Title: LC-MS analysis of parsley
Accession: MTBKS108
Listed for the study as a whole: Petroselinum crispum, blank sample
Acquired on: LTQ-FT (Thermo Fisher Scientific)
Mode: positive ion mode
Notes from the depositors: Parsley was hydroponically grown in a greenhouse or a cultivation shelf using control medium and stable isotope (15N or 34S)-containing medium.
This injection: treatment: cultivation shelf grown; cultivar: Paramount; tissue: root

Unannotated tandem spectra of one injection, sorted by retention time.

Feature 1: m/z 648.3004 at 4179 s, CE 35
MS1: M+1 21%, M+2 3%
{(196.1192,1); (206.1583,1); (208.0944,1); (231.1334,1); (233.2676,2); (271.1135,2); (293.2755,2); (295.1738,4); (297.1639,3); (302.0876,1); (308.9478,2); (311.2156,7); (329.2802,1); (351.8915,1); (354.1985,2); (357.3621,2); (359.0356,1); (365.2159,2); (382.3955,2); (398.3704,3); (416.2842,3); (459.3049,1); (473.4764,1); (479.1786,2); (483.4478,5); (501.3622,100); (519.3278,9); (573.3345,14); (604.6642,1); (612.5044,1); (630.4219,10)}

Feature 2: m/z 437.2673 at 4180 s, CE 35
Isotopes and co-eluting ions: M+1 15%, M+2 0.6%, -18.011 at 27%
{(147.0453,2); (226.1002,2); (231.8629,1); (246.2484,1); (248.2975,1); (257.2760,2); (266.8412,2); (274.1513,1); (283.3225,2); (293.3438,1); (300.2751,2); (308.2024,2); (309.1772,2); (336.7499,2); (347.2016,4); (351.3461,1); (362.3672,2); (391.1146,1); (396.1657,2); (400.4446,1); (401.3237,14); (402.1648,3); (405.7128,2); (409.3612,1); (414.4136,2); (419.2413,100); (420.3419,16)}

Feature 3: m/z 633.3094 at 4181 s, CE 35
{(198.8916,4); (204.2467,4); (264.2523,6); (295.1340,38); (306.9661,4); (357.3000,8); (382.3680,32); (383.3954,12); (385.4433,8); (402.3611,5); (417.2362,13); (465.4689,5); (485.3342,100); (486.3051,44); (495.5284,5); (501.3188,4); (502.8232,11); (527.0685,5); (557.3420,20); (589.4646,8); (597.4382,6); (601.6821,12); (614.6221,7)}

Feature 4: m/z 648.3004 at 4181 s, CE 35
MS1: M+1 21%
{(208.0789,2); (253.0981,1); (295.3087,1); (297.2004,2); (309.1089,4); (311.1379,3); (323.3906,2); (341.1759,2); (354.3330,3); (410.2593,2); (418.0694,1); (483.2878,1); (501.3427,100); (519.3727,9); (555.4021,3); (557.5702,1); (573.3090,14); (588.2940,1); (613.5402,1); (630.3162,7)}

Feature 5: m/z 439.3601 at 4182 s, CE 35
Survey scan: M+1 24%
{(135.1277,5); (147.0414,3); (163.0069,2); (177.2102,6); (189.0676,11); (191.1498,100); (201.2273,7); (203.1510,42); (204.9798,6); (217.2245,11); (219.1115,4); (221.0984,2); (245.2403,6); (249.2524,12); (251.2547,2); (273.2273,4); (287.1318,4); (295.3059,2); (297.3135,4); (299.2012,2); (337.3439,3); (351.2378,3); (364.7369,2); (365.6977,2); (366.3182,2); (368.9572,1); (382.3589,2); (383.3456,3); (390.0233,2); (393.3835,39); (402.1213,5); (406.9680,2); (408.4837,3); (421.4316,18); (422.2902,5); (425.0760,4)}

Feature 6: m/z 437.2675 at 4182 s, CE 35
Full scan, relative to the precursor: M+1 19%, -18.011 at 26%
{(293.3186,1); (365.3530,1); (372.7734,4); (391.4741,2); (399.0055,1); (401.4059,10); (404.3093,2); (405.4269,1); (419.2430,100); (420.3141,8); (427.9901,2)}

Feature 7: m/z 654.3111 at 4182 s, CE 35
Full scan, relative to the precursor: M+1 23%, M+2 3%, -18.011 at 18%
{(216.0605,3); (234.0593,2); (243.2017,2); (403.3026,100); (412.3315,1); (421.2068,3); (634.3513,2); (636.5087,1)}

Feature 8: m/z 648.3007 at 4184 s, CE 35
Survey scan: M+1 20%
{(208.0992,2); (235.1824,1); (254.2057,3); (269.1468,2); (275.2970,1); (290.3604,1); (293.0092,3); (295.0398,1); (297.3571,1); (309.0744,2); (311.0959,5); (316.2875,2); (318.8367,2); (370.1337,1); (377.3787,4); (398.3624,6); (415.2963,1); (416.2407,3); (449.9407,2); (459.3905,4); (473.3111,3); (483.3907,5); (501.2926,100); (519.2233,5); (573.3015,14); (588.4231,1); (612.5874,1); (630.5924,4); (636.1345,1)}

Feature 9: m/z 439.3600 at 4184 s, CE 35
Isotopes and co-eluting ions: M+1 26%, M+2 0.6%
{(145.1466,7); (146.9070,9); (166.8659,4); (173.1479,4); (189.1328,5); (191.1659,100); (203.2562,29); (217.1886,26); (231.1094,5); (249.2556,11); (268.1856,3); (269.2429,4); (275.1747,9); (279.1009,4); (283.2361,5); (297.0201,8); (301.1046,9); (303.2841,9); (311.1343,3); (355.4014,3); (367.2937,4); (383.1963,7); (393.3902,46); (399.4606,3); (407.1414,7); (421.3095,49); (422.4860,3); (424.1428,3)}

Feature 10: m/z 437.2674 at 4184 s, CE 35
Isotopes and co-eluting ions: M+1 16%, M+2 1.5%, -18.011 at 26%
{(239.1826,1); (265.2676,1); (267.1330,2); (283.0053,3); (300.1709,2); (308.9745,2); (347.1147,1); (348.4293,1); (365.3686,2); (374.3319,1); (390.9583,2); (401.3497,6); (402.4603,2); (419.2010,100); (420.3177,6); (428.1124,5)}

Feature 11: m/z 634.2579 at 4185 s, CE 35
{(191.1756,4); (193.1483,2); (195.1101,2); (207.1062,2); (209.0410,10); (210.1600,4); (221.1054,2); (223.1193,3); (235.0492,4); (238.1199,7); (249.1484,2); (263.1215,3); (277.1957,2); (295.1918,9); (296.2117,2); (303.3030,2); (313.1309,25); (325.3380,4); (326.2717,4); (327.3075,4); (328.3592,3); (359.2836,76); (367.2524,2); (381.2094,2); (384.3605,2); (385.3017,15); (401.6832,2); (402.3701,19); (413.3536,4); (486.2825,5); (487.4545,4); (488.3976,13); (505.2422,100); (559.4214,13); (616.3518,5); (617.4050,2)}

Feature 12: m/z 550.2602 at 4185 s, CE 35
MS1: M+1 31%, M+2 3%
{(179.0363,2); (308.2664,1); (403.2742,100); (404.2722,6); (421.1382,14); (475.2496,8); (532.2407,2)}

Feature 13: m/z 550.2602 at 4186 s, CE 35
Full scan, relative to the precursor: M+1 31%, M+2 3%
{(179.1040,1); (404.3269,100); (405.4235,7); (421.1524,4); (422.1547,14); (476.1700,11); (533.3095,2)}

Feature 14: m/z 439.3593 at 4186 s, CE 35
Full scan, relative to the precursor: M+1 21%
{(133.0667,9); (135.0289,11); (146.9650,6); (174.9462,11); (191.1477,100); (191.8096,6); (203.2079,83); (205.2612,39); (220.9998,9); (235.2022,7); (245.2899,4); (247.0841,11); (249.1774,40); (269.2321,6); (287.2437,8); (301.3250,6); (315.1225,15); (315.9209,8); (339.3644,9); (341.2455,15); (343.3894,14); (365.7682,6); (369.3058,19); (374.8367,8); (383.4708,7); (395.3589,16); (402.2144,11); (410.8911,5); (420.4706,7); (421.4549,35); (429.8303,53)}

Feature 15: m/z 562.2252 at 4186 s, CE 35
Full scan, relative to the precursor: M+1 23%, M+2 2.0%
{(245.1417,4); (272.3042,20); (291.2109,11); (292.2433,1); (318.3818,4); (340.3734,2); (346.7722,1); (349.3041,3); (356.3602,3); (366.2573,1); (367.3946,1); (383.1487,1); (384.2905,66); (386.4525,2); (415.3430,9); (416.3320,5); (433.2760,5); (441.3120,1); (442.2292,1); (459.2347,17); (469.2543,5); (487.3011,100); (488.3099,1); (498.5392,2); (500.3550,2); (516.4781,2); (518.5305,5); (527.2385,1); (530.5154,2); (534.4544,3); (543.6389,4); (544.4002,42); (545.3401,4)}

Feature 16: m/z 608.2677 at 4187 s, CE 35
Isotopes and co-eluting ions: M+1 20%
{(271.0491,5); (272.1358,6); (461.2799,14); (475.2659,2); (476.2661,7); (479.1262,1); (533.1873,4); (576.3199,1); (590.2258,100)}

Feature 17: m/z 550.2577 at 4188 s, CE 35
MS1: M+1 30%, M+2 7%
{(179.0603,2); (308.2395,1); (318.1999,1); (403.3005,100); (421.1985,11); (475.2393,8); (532.2835,2)}

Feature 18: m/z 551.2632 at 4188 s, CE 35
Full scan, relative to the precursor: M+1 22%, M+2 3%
{(179.0267,2); (308.2691,1); (403.3054,100); (404.2728,5); (421.1183,14); (475.2442,8); (532.2834,2)}

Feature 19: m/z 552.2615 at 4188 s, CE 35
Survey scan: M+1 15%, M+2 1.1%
{(179.0771,1); (181.0636,1); (403.3193,19); (404.3275,36); (405.2976,100); (421.1499,2); (422.1718,4); (423.1458,10); (459.3225,1); (475.4271,1); (476.3309,2); (477.3933,9); (534.1699,3)}

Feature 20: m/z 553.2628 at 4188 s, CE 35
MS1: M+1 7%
{(181.0546,1); (275.2330,1); (310.1040,2); (403.2748,19); (404.4529,43); (405.2814,100); (406.2901,87); (421.1657,2); (422.2809,5); (423.2070,17); (424.2609,9); (476.5833,1); (477.3487,9); (478.3586,9); (534.3643,1); (535.3600,3)}

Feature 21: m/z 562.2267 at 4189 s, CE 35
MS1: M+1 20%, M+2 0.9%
{(173.8206,2); (189.1519,3); (222.1389,5); (229.2411,4); (265.2011,2); (268.0404,2); (272.3022,28); (273.2086,2); (291.2682,7); (296.9637,2); (337.1065,2); (348.9836,3); (356.0280,4); (367.3177,2); (384.3025,100); (386.3133,2); (389.2081,4); (402.3452,2); (415.2277,12); (418.4461,2); (432.4443,2); (433.4173,3); (441.3170,6); (458.2220,3); (459.3074,14); (487.2624,99); (500.7014,3); (502.1065,4); (512.5497,2); (516.1368,6); (518.5851,4); (523.7767,6); (525.0329,5); (534.4426,4); (544.3148,42); (552.6269,2)}

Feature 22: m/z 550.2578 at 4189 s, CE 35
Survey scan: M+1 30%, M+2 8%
{(179.0213,2); (308.1689,1); (318.2731,1); (403.3123,100); (421.1141,11); (475.2465,8); (532.2638,2)}

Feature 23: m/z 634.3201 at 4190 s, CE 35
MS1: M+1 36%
{(191.1877,5); (193.0755,2); (195.1060,1); (207.0622,2); (209.0718,10); (210.0670,3); (221.1481,1); (223.1367,2); (235.1373,4); (238.1454,7); (249.1697,2); (263.1397,3); (277.1407,3); (295.2137,9); (303.3129,3); (313.2163,24); (325.2479,4); (326.2402,5); (327.2932,4); (328.2723,2); (353.1914,1); (359.2303,71); (367.2465,1); (381.1382,2); (383.3489,2); (385.3421,12); (402.2706,21); (413.3338,4); (442.2603,2); (486.3132,3); (487.5883,4); (488.3351,12); (505.2547,100); (559.2945,16); (616.3323,4); (617.4312,2)}

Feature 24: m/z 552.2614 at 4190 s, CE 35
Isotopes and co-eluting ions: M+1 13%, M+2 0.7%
{(179.0263,1); (310.1280,1); (403.3193,19); (404.3090,43); (405.2499,100); (421.2461,2); (422.2458,6); (423.2410,10); (476.4329,3); (477.3963,8); (534.4357,2)}

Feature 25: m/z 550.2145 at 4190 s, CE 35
{(179.0184,2); (308.2080,1); (318.2012,1); (403.3102,100); (421.1136,11); (475.3526,8); (532.2819,2)}

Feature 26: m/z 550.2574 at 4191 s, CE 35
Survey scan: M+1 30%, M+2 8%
{(179.0896,1); (308.2495,1); (403.3085,100); (421.1241,11); (475.3358,8); (532.3798,1)}

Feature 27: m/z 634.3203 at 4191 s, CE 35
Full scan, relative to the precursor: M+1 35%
{(191.2102,4); (207.1250,2); (209.0632,9); (210.0952,3); (221.1420,2); (223.1373,3); (235.1281,3); (238.0947,7); (245.1485,2); (249.1926,3); (263.0812,2); (277.2717,2); (295.1642,10); (303.1646,2); (313.1102,21); (325.3222,3); (326.2700,5); (327.3259,3); (328.3652,3); (341.3402,2); (359.1976,72); (367.1526,2); (381.2313,2); (383.4578,2); (385.2828,11); (401.6843,3); (402.3616,19); (413.2965,4); (486.2954,5); (487.2533,4); (488.3433,12); (505.2219,100); (558.7191,3); (559.4515,13); (616.3574,3); (617.4455,2)}

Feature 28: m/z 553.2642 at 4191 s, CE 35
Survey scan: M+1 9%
{(180.9991,2); (404.3218,19); (405.2871,53); (406.2427,100); (421.3157,2); (422.2988,4); (423.1685,6); (424.2054,12); (477.4014,4); (478.3591,10); (535.3384,2)}

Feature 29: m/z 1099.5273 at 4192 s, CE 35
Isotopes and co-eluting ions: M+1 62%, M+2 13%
{(755.8601,69); (841.5985,69); (1039.4031,100)}

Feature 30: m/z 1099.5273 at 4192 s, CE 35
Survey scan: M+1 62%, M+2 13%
{(372.7051,19); (389.4025,22); (403.7429,16); (550.2161,100); (927.7297,16); (966.5529,16); (971.1873,63); (1081.7197,30)}

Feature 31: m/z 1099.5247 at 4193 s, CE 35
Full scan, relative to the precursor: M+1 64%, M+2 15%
{(318.3337,11); (403.2567,56); (534.6542,13); (550.3166,100); (551.9539,10); (775.7986,8); (835.4972,14); (912.2517,15); (953.7214,9); (971.4282,9); (975.4761,12); (979.1069,26); (1038.2251,18); (1040.6733,8); (1055.5219,17)}

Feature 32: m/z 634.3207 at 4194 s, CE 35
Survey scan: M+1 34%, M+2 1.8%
{(191.2178,4); (195.0874,1); (207.0532,1); (209.1026,7); (210.0730,3); (221.1536,2); (223.0459,2); (235.0654,4); (238.0998,4); (249.1585,2); (263.1444,2); (277.1345,3); (295.1302,6); (303.2598,2); (313.1409,18); (325.2319,3); (326.2769,4); (327.2617,4); (328.3583,2); (359.1971,63); (360.2300,5); (367.2033,1); (385.3598,10); (386.3420,1); (402.2168,19); (403.3558,1); (413.3347,3); (437.2205,1); (487.5056,4); (488.3669,12); (505.2126,100); (506.3243,11); (559.3964,12); (560.4713,2); (616.3740,4); (617.3171,3)}

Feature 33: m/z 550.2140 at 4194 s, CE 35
{(179.0756,2); (308.2503,1); (403.3273,100); (421.1188,10); (475.3255,8); (532.2275,1)}

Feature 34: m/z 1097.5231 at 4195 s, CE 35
{(395.1184,100)}

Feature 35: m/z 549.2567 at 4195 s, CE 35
{(280.2668,100); (474.4440,59); (486.7900,75); (504.1384,81)}

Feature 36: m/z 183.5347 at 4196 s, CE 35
{(98.9065,2); (104.7702,1); (109.0206,2); (122.7865,1); (125.0554,2); (128.9539,11); (137.1538,1); (141.8814,43); (146.9723,45); (161.9079,1); (165.0115,100); (174.0950,2)}

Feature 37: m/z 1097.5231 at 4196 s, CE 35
{(403.4873,10); (499.4384,4); (550.2827,100); (569.1208,4); (626.4081,3); (662.3459,4); (819.4966,5); (825.5220,6); (898.3425,5); (936.7811,4); (968.8081,4); (1047.1449,9); (1077.3590,6); (1082.7104,18); (1083.3953,3)}

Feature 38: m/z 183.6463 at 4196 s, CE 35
{(68.9353,3); (99.0239,2); (104.9120,3); (110.9202,4); (122.9429,7); (127.2004,1); (128.9926,8); (138.9944,5); (139.8068,4); (141.9056,56); (142.9677,1); (147.0085,58); (159.8900,1); (164.9993,100)}

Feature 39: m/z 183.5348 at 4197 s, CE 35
{(104.8795,2); (111.0386,3); (129.1342,6); (138.9306,23); (141.8666,67); (146.9825,65); (155.1607,9); (165.0265,100)}

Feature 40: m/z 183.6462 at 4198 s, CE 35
{(68.9357,9); (105.1513,12); (128.6656,8); (136.8685,7); (138.9845,77); (140.0874,9); (141.9171,100); (146.8595,42); (165.0666,77); (174.1928,41)}
